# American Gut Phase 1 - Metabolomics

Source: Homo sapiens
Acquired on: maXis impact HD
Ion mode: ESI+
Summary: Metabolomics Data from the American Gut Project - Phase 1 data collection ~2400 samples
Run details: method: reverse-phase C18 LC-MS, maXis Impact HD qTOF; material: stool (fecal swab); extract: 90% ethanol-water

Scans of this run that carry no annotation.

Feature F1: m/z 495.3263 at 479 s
peak,peak_mz,norm. int.
1,85.0928,0.068
2,87.0438,0.088
3,89.0528,0.086
4,93.0728,0.096
5,98.9826,0.204
6,111.0692,0.081
7,124.0791,0.086
8,133.0818,0.134
9,157.1261,0.076
10,177.1114,0.071
11,214.1448,0.073
12,239.2096,0.086
13,265.1668,0.078
14,265.2484,0.063
15,284.7838,0.068
16,298.2805,0.076
17,299.2737,0.081
18,308.9655,0.071
19,311.2927,1.000
20,312.2979,0.237
21,319.2615,0.065
22,369.1819,0.065
23,372.2238,0.060
24,441.8039,0.088
25,452.7784,0.096
26,493.3947,0.091
27,493.5482,0.106
28,495.3231,0.980

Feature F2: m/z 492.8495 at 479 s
peak,peak_mz,norm. int.
1,89.0563,0.136
2,117.0921,0.131
3,124.0742,0.106
4,133.0875,0.288
5,143.1046,0.127
6,173.1314,0.089
7,177.1088,0.089
8,199.1674,0.119
9,213.1584,0.089
10,223.1187,0.097
11,249.2089,0.140
12,257.2049,0.102
13,267.1723,0.089
14,269.8074,0.127
15,297.2814,0.419
16,298.2544,0.093
17,309.1867,0.161
18,311.2955,1.000
19,312.2855,0.106
20,313.2698,0.106
21,327.2296,0.114
22,333.2327,0.093
23,340.3573,0.157
24,435.2669,0.110
25,475.3560,0.136

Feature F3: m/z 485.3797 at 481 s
peak,peak_mz,norm. int.
1,81.0213,0.032
2,85.0871,0.056
3,89.0597,0.050
4,101.0996,0.039
5,111.1233,0.057
6,115.1130,0.063
7,117.0893,0.034
8,118.0915,0.034
9,139.0352,0.037
10,166.0747,0.053
11,187.1296,0.040
12,206.1199,0.067
13,220.1339,0.047
14,250.1768,0.037
15,266.2813,0.030
16,267.2666,0.037
17,272.1985,0.040
18,311.2928,0.182
19,312.2737,0.030
20,312.3003,0.043
21,371.2817,0.040
22,429.2842,0.034
23,441.8349,0.050
24,459.3051,0.030
25,464.2893,0.039
26,469.1074,0.033
27,483.4096,0.034
28,485.3798,1.000

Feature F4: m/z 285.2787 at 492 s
peak,peak_mz,norm. int.
1,81.0682,0.064
2,85.0968,0.082
3,87.0441,0.106
4,88.0741,0.091
5,89.0595,0.091
6,97.0655,0.091
7,97.1014,0.070
8,111.1193,0.061
9,131.1031,0.146
10,134.0898,0.119
11,135.1120,0.070
12,153.1237,0.079
13,173.1532,0.082
14,199.1656,0.049
15,201.9910,0.076
16,206.1977,0.061
17,215.1943,0.061
18,216.1989,0.064
19,285.2801,1.000

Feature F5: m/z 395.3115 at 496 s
peak,peak_mz,norm. int.
1,123.1138,0.031
2,143.0881,0.033
3,157.9677,0.051
4,191.1017,0.042
5,218.0801,0.043
6,254.0882,0.054
7,289.1322,0.052
8,289.2827,0.033
9,341.3273,0.033
10,353.2837,0.049
11,379.3063,0.058
12,393.2055,0.090
13,393.3206,0.150
14,395.3159,1.000

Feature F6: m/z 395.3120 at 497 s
peak,peak_mz,norm. int.
1,81.0662,0.048
2,107.0831,0.067
3,121.1022,0.067
4,161.1004,0.055
5,175.0778,0.050
6,179.1909,0.081
7,227.1990,0.067
8,257.2108,0.050
9,273.2583,0.057
10,285.0914,0.040
11,341.3004,0.038
12,343.1119,0.095
13,376.2951,0.050
14,377.3227,0.050
15,380.3400,0.040
16,393.2077,0.043
17,393.2375,0.043
18,393.3144,0.228
19,395.3145,1.000

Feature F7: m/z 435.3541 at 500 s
peak,peak_mz,norm. int.
1,78.0154,0.036
2,87.0870,0.034
3,98.9829,1.000
4,101.0586,0.042
5,115.8827,0.031
6,116.9954,0.147
7,143.1123,0.035
8,179.0034,0.041
9,182.9970,0.030
10,213.0051,0.034
11,229.0032,0.040
12,242.1757,0.030
13,267.0883,0.048
14,267.1652,0.045
15,312.3101,0.050
16,351.1871,0.032
17,433.3012,0.126

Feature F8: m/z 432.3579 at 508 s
peak,peak_mz,norm. int.
1,98.9830,1.000
2,109.1007,0.156
3,127.0880,0.055
4,128.1160,0.044
5,139.0752,0.043
6,149.0566,0.044
7,164.0824,0.152
8,165.0782,0.050
9,165.0972,0.082
10,167.0729,0.082
11,174.1143,0.048
12,176.1135,0.053
13,179.1061,0.044
14,190.0931,0.068
15,191.1068,0.485
16,192.1130,0.121
17,193.1080,0.063
18,194.9956,0.048
19,229.0033,0.082
20,230.9951,0.053
21,265.0732,0.072
22,281.0939,0.053
23,323.2071,0.063
24,367.1129,0.046
25,395.3546,0.044
26,414.3509,0.044
27,430.3825,0.089
28,432.3622,0.349

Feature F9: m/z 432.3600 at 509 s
peak,peak_mz,norm. int.
1,85.0990,0.089
2,89.0626,0.049
3,98.9827,1.000
4,109.1014,0.215
5,110.1075,0.049
6,116.9907,0.078
7,119.0832,0.060
8,135.0819,0.071
9,136.0840,0.063
10,153.9211,0.057
11,163.0804,0.054
12,164.0835,0.185
13,165.0892,0.111
14,189.0912,0.138
15,191.1069,0.872
16,197.0133,0.160
17,215.0027,0.077
18,221.1211,0.078
19,229.0014,0.098
20,230.0102,0.052
21,267.1796,0.058
22,281.1162,0.051
23,325.3080,0.112
24,403.3343,0.068
25,414.3517,0.078
26,430.3251,0.112
27,430.3741,0.105
28,432.3597,0.531

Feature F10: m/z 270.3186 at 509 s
peak,peak_mz,norm. int.
1,111.1167,0.074
2,247.9916,0.060
3,270.3183,1.000

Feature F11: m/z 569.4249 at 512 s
peak,peak_mz,norm. int.
1,81.0312,0.509
2,105.0726,0.407
3,115.1127,1.000
4,116.1121,0.398
5,117.0911,0.763
6,145.0667,0.331
7,173.1530,0.703
8,174.1574,0.458
9,175.1334,0.347
10,185.1360,0.771
11,201.1140,0.322
12,214.1609,0.729
13,215.1706,0.449
14,231.1943,0.466
15,265.2515,0.390
16,272.1967,0.288
17,275.1106,0.347
18,276.1068,0.288
19,300.2991,0.365
20,310.3195,0.619
21,315.2446,0.280
22,328.3307,0.458
23,361.3607,0.271
24,363.9948,0.271
25,389.2589,0.297
26,429.2908,0.373
27,537.1801,0.398
28,567.2537,0.297

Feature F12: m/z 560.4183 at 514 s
peak,peak_mz,norm. int.
1,99.0762,0.049
2,101.0959,0.070
3,115.0741,0.061
4,115.1103,0.085
5,117.0902,0.234
6,131.0999,0.055
7,175.1304,0.197
8,186.1035,0.031
9,189.1314,0.034
10,211.1544,0.038
11,215.1356,0.032
12,233.1717,0.067
13,291.2139,0.042
14,543.4632,0.037
15,555.4611,0.032
16,557.4384,1.000
17,558.4374,0.345
18,560.4244,0.058

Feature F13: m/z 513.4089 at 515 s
peak,peak_mz,norm. int.
1,99.0786,0.023
2,99.1136,0.020
3,101.0956,0.020
4,115.0725,0.050
5,116.0754,0.017
6,117.0896,0.089
7,118.0467,0.019
8,118.0981,0.017
9,146.1152,0.029
10,175.1300,0.022
11,189.0866,0.018
12,199.1224,0.023
13,236.0978,0.017
14,271.1962,0.018
15,283.2569,0.035
16,291.2160,0.024
17,339.2896,0.018
18,344.0012,0.026
19,369.3529,0.055
20,391.3564,0.020
21,469.2419,0.018
22,487.3245,0.018
23,510.3908,0.042
24,510.4268,0.022
25,510.5658,0.024
26,510.7772,0.021
27,511.3652,0.173
28,513.4130,1.000

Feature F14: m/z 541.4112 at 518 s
peak,peak_mz,norm. int.
1,87.0412,0.115
2,117.0861,0.049
3,125.1313,0.066
4,133.1002,0.041
5,145.0837,0.086
6,149.1358,0.052
7,156.1691,0.042
8,165.0944,0.054
9,197.2238,0.044
10,209.1054,0.052
11,215.1177,0.041
12,219.2032,0.049
13,227.0425,0.071
14,251.1934,0.049
15,259.1433,0.052
16,282.2726,0.103
17,302.0648,0.071
18,311.2977,0.063
19,314.2560,0.041
20,382.3339,0.047
21,475.2987,0.073
22,495.3961,0.044
23,523.3999,0.047
24,538.3950,0.085
25,538.8760,0.052
26,539.2496,0.042
27,539.5218,0.066
28,541.4069,1.000

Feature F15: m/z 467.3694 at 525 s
peak,peak_mz,norm. int.
1,95.0809,0.041
2,109.1000,0.055
3,125.1308,0.067
4,126.0590,0.036
5,126.0944,0.048
6,133.0841,0.041
7,175.1481,0.040
8,180.0675,0.045
9,226.0409,0.055
10,262.2288,0.031
11,268.0012,0.028
12,342.2790,0.043
13,371.3514,0.048
14,433.3005,0.041
15,450.1459,0.052
16,467.3723,1.000

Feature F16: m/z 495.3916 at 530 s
peak,peak_mz,norm. int.
1,85.0297,0.032
2,98.9837,1.000
3,99.1213,0.041
4,100.0881,0.034
5,116.9936,0.110
6,267.1751,0.095
7,435.3565,0.252
8,436.3598,0.113

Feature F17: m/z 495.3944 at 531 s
peak,peak_mz,norm. int.
1,98.9836,1.000
2,116.9940,0.070
3,267.1704,0.176
4,435.3588,0.179
5,436.3638,0.071
6,457.3412,0.089

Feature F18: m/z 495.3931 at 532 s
peak,peak_mz,norm. int.
1,89.0603,0.037
2,98.9836,1.000
3,116.9932,0.036
4,267.1699,0.188
5,435.3581,0.201
6,436.3664,0.090
7,457.3371,0.052
8,493.2307,0.030
9,493.5509,0.034

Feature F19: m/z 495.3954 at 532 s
peak,peak_mz,norm. int.
1,97.1024,0.033
2,98.9838,1.000
3,116.9960,0.067
4,267.1718,0.159
5,435.3600,0.186
6,436.3661,0.037
7,457.3382,0.076

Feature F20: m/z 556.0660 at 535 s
peak,peak_mz,norm. int.
1,81.0305,0.285
2,89.0621,0.107
3,98.9836,0.134
4,101.0958,0.219
5,117.0900,0.940
6,119.0887,0.101
7,121.0986,0.093
8,124.0862,1.000
9,125.0727,0.167
10,135.0944,0.096
11,157.1037,0.200
12,175.1322,0.592
13,186.1260,0.293
14,189.0254,0.088
15,215.1464,0.156
16,244.1649,0.244
17,267.2009,0.099
18,273.1907,0.192
19,291.2119,0.104
20,311.2414,0.088
21,349.2584,0.088
22,365.2267,0.090
23,371.2356,0.110
24,443.3688,0.099
25,488.4829,0.101
26,553.2844,0.123
27,553.3168,0.142
28,554.4344,0.123

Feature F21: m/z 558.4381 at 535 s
peak,peak_mz,norm. int.
1,81.0308,0.142
2,87.0420,0.095
3,95.0833,0.119
4,99.0422,0.099
5,108.0842,0.122
6,117.0898,0.326
7,124.0849,1.000
8,133.0882,0.104
9,157.1164,0.107
10,175.1340,0.316
11,186.1211,0.127
12,198.1344,0.099
13,215.1476,0.142
14,224.1724,0.090
15,233.1782,0.299
16,244.1672,0.231
17,263.2029,0.082
18,273.1909,0.254
19,283.2080,0.082
20,291.2280,0.092
21,307.2603,0.107
22,344.9761,0.090
23,357.2784,0.234
24,451.2372,0.085
25,515.3137,0.099
26,555.4080,0.097
27,556.4263,0.082
28,556.4714,0.087

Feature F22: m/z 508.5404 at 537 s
peak,peak_mz,norm. int.
1,87.0429,0.064
2,133.0854,0.031
3,199.1245,0.040
4,205.0966,0.031
5,239.1400,0.036
6,254.2447,0.040
7,270.2483,0.050
8,279.0420,0.031
9,283.2638,0.033
10,284.2872,0.025
11,307.2250,0.043
12,313.3323,0.034
13,315.8468,0.034
14,327.1924,0.073
15,416.1725,0.051
16,430.3649,0.025
17,460.8162,0.036
18,465.3668,0.030
19,472.4464,0.025
20,472.4711,0.039
21,483.4016,0.048
22,505.4250,0.065
23,505.5117,0.040
24,506.2838,0.053
25,506.4066,0.037
26,506.5292,0.048
27,508.5473,1.000

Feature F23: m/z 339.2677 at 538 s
peak,peak_mz,norm. int.
1,95.0858,0.366
2,97.0996,0.394
3,130.1243,0.493
4,142.1229,0.296
5,145.0982,0.239
6,150.1351,0.296
7,155.0931,0.465
8,185.1312,0.310
9,187.1500,0.239
10,199.1600,0.380
11,209.1567,0.465
12,219.1198,0.296
13,237.1642,0.310
14,240.2308,0.648
15,269.3001,0.366
16,270.2784,0.225
17,277.1651,0.268
18,279.2228,0.253
19,319.1872,0.268
20,321.2456,0.282
21,321.3116,0.634
22,337.1467,0.450
23,337.1905,0.479
24,337.2617,0.352
25,337.2968,0.268
26,339.2650,1.000

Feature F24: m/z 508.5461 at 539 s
peak,peak_mz,norm. int.
1,76.0393,0.041
2,89.0599,0.058
3,98.9850,0.053
4,133.0848,0.044
5,151.1009,0.041
6,177.1129,0.048
7,205.0974,0.030
8,223.0642,0.030
9,237.1141,0.033
10,253.2710,0.046
11,256.2630,0.102
12,257.2712,0.030
13,264.2665,0.035
14,270.0332,0.046
15,311.3051,0.048
16,324.2136,0.041
17,345.1949,0.049
18,413.3033,0.036
19,444.8375,0.041
20,464.1075,0.043
21,505.4057,0.056
22,506.4214,0.030
23,508.5470,1.000

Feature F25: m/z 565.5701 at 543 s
peak,peak_mz,norm. int.
1,81.0674,0.125
2,115.0792,0.123
3,117.0901,0.190
4,163.1124,0.070
5,175.1307,0.118
6,191.1305,0.074
7,211.2066,0.072
8,279.2513,0.085
9,281.2281,0.068
10,281.2992,0.199
11,282.2370,0.102
12,282.2775,0.683
13,283.2798,0.104
14,284.3008,0.116
15,299.3079,0.319
16,300.3091,0.066
17,309.3318,0.137
18,310.3124,0.970
19,311.3108,0.152
20,327.3405,0.220
21,367.2615,0.068
22,467.3116,0.070
23,562.3266,0.283
24,562.5101,0.097
25,563.3287,0.097
26,563.3847,0.082
27,563.5057,0.118
28,565.5704,1.000

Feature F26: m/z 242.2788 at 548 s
peak,peak_mz,norm. int.
1,85.1005,1.000
2,181.1193,0.239

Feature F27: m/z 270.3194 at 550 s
peak,peak_mz,norm. int.
1,95.0830,1.000
2,126.0917,0.829
3,155.1030,0.683
4,227.2568,0.707
5,229.1577,0.488
6,251.1935,0.585

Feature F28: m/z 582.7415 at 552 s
peak,peak_mz,norm. int.
1,81.0300,0.303
2,89.0584,0.321
3,97.0984,0.303
4,110.0997,0.422
5,117.0893,1.000
6,133.0886,0.339
7,140.0917,0.330
8,157.1251,0.523
9,175.1337,0.312
10,195.1439,0.339
11,215.1487,0.431
12,265.2231,0.468
13,267.1735,0.330
14,287.1842,0.293
15,292.2224,0.330
16,308.2956,0.578
17,325.2167,0.303
18,326.2645,0.367
19,331.2493,0.339
20,357.2891,0.312
21,447.3876,0.321
22,500.1702,0.330
23,558.0349,0.615
24,561.4987,0.358
25,562.4800,0.303
26,565.4445,0.303
27,579.5248,0.312
28,580.2507,0.404

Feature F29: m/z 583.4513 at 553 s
peak,peak_mz,norm. int.
1,81.0272,0.037
2,101.0980,0.025
3,117.0886,0.045
4,131.0660,0.022
5,175.0754,0.029
6,177.1215,0.022
7,204.1582,0.024
8,267.1830,0.022
9,270.2830,0.020
10,291.2246,0.020
11,310.3078,0.026
12,311.2856,0.022
13,313.2917,0.027
14,329.9561,0.022
15,331.2131,0.022
16,342.2076,0.022
17,371.2223,0.020
18,397.7729,0.026
19,411.9683,0.022
20,433.2138,0.024
21,461.4378,0.024
22,475.9932,0.033
23,539.2129,0.020
24,545.8721,0.022
25,558.0242,0.073
26,581.4216,0.028
27,581.4622,0.041
28,583.4562,1.000

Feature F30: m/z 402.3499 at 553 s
peak,peak_mz,norm. int.
1,117.0576,0.042
2,119.0840,0.040
3,121.0661,0.054
4,124.0514,0.028
5,127.0403,0.039
6,137.0546,0.071
7,138.0678,0.062
8,150.0672,0.043
9,155.0734,0.046
10,177.0893,0.277
11,178.0987,0.031
12,191.1072,0.056
13,300.1669,0.046
14,319.3398,0.025
15,327.1940,0.028
16,333.3482,0.025
17,346.2660,0.034
18,359.2516,0.037
19,377.3337,0.028
20,399.3682,0.046
21,400.3115,0.063
22,400.3664,0.057
23,402.3510,1.000
